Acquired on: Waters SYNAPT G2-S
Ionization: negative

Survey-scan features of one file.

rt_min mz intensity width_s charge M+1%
6.18 688.564 6.9e2 6 2 134
6.18 435.419 6.2e2 6 - -
6.18 440.146 5.4e2 6 - -
6.19 438.793 1.8e3 8 - -
6.19 438.052 1.7e3 7 - -
6.19 438.096 1.5e3 7 - -
6.19 439.181 1.3e3 7 - -
6.19 690.367 1.1e3 6 - -
6.19 439.441 1.0e3 9 - -
6.19 438.638 9.4e2 7 - -
6.19 438.184 9.3e2 11 - -
6.19 908.693 8.7e2 8 2 134
6.19 909.041 6.6e2 7 - -
6.21 381.159 9.5e2 5 - -
6.21 434.974 6.1e2 8 - -
6.21 440.734 4.3e2 5 - -
6.23 217.017 6.5e2 9 - -
6.26 419.228 1.1e3 4 - -
6.26 450.379 6.6e2 7 3 89
6.26 218.997 3.8e2 11 - -
6.27 450.451 7.9e2 7 - -
6.27 489.067 7.7e2 5 - -
6.27 450.430 7.5e2 5 - -
6.27 450.392 5.7e2 7 3 64
6.29 255.160 1.0e3 4 - -
6.29 450.483 6.8e2 5 - -
6.29 413.182 4.4e2 10 - -
6.31 475.086 7.3e2 10 - -
6.32 214.145 1.3e3 5 - -
6.32 411.165 9.4e2 6 - -
6.34 461.108 1.6e3 4 - -
6.34 212.129 1.3e3 5 - -
6.34 339.040 7.8e2 10 - -
6.34 393.065 6.2e2 14 - -
6.34 164.071 4.6e2 23 - -
6.34 455.194 4.5e2 8 - -
6.34 229.144 3.7e2 8 - -
6.34 558.136 3.1e2 15 - -
6.36 375.088 1.4e3 6 - -
6.36 193.035 4.4e2 5 - -
6.36 527.051 2.9e2 8 - -
6.38 413.219 1.5e3 4 - -
6.38 429.178 7.1e2 11 - -
6.38 267.123 5.7e2 9 - -
6.38 399.202 3.6e2 8 - -
6.39 257.082 1.2e3 9 - -
6.39 437.179 1.2e3 4 - -
6.39 356.154 1.2e3 6 - -
6.39 457.209 8.6e2 10 - -
6.39 557.133 8.5e2 20 - -
6.39 389.182 3.0e2 13 - -
6.41 249.116 5.3e2 7 - -
6.41 367.174 2.1e2 12 - -
6.44 331.140 4.3e2 8 - -
6.44 119.050 3.1e2 10 - -
6.44 362.149 2.7e2 8 - -
6.44 321.641 2.6e2 9 - -
6.44 390.034 2.3e2 9 - -
6.46 364.179 9.6e2 5 - -
6.46 283.061 7.4e2 8 - -
6.46 121.029 6.6e2 13 - -
6.46 681.051 5.5e2 7 1 43
6.46 440.994 3.6e2 11 - -
6.46 349.166 3.3e2 12 - -
6.46 401.001 3.2e2 13 - -
6.47 404.997 1.4e3 10 - -
6.47 660.123 5.0e2 10 - -
6.47 688.149 3.3e2 5 - -
6.47 389.219 2.2e2 10 - -
6.47 200.986 1.6e2 6 - -
6.49 413.218 1.7e3 4 - -
6.49 389.031 1.2e3 10 - -
6.49 643.097 8.2e2 9 1 48
6.49 135.044 5.5e2 12 - -
6.49 242.090 4.5e2 12 - -
6.49 321.740 4.5e2 8 - -
6.49 955.445 3.3e2 9 - -
6.49 411.013 3.2e2 9 - -
6.49 321.665 2.6e2 9 - -
6.49 427.059 2.5e2 7 - -
6.49 315.180 2.5e2 5 - -
6.49 321.466 2.1e2 6 - -
6.51 324.044 1.7e3 10 1 21
6.51 222.113 1.6e3 5 - -
6.51 201.022 1.1e3 10 - -
6.51 358.134 9.7e2 6 - -
6.51 364.997 4.0e2 7 - -
6.51 472.982 2.6e2 5 - -
6.51 379.013 2.3e2 15 - -
6.51 165.092 2.1e2 9 - -
6.52 487.089 1.5e3 3 1 31
6.52 427.197 1.3e3 7 - -
6.52 201.112 1.0e3 4 - -
6.52 359.000 9.2e2 10 - -
6.52 691.189 6.4e2 4 - -
6.52 313.165 6.1e2 4 - -
6.52 295.155 5.9e2 6 - -
6.52 297.117 4.4e2 4 - -
6.52 196.097 3.8e2 7 - -
6.52 403.194 3.3e2 7 - -
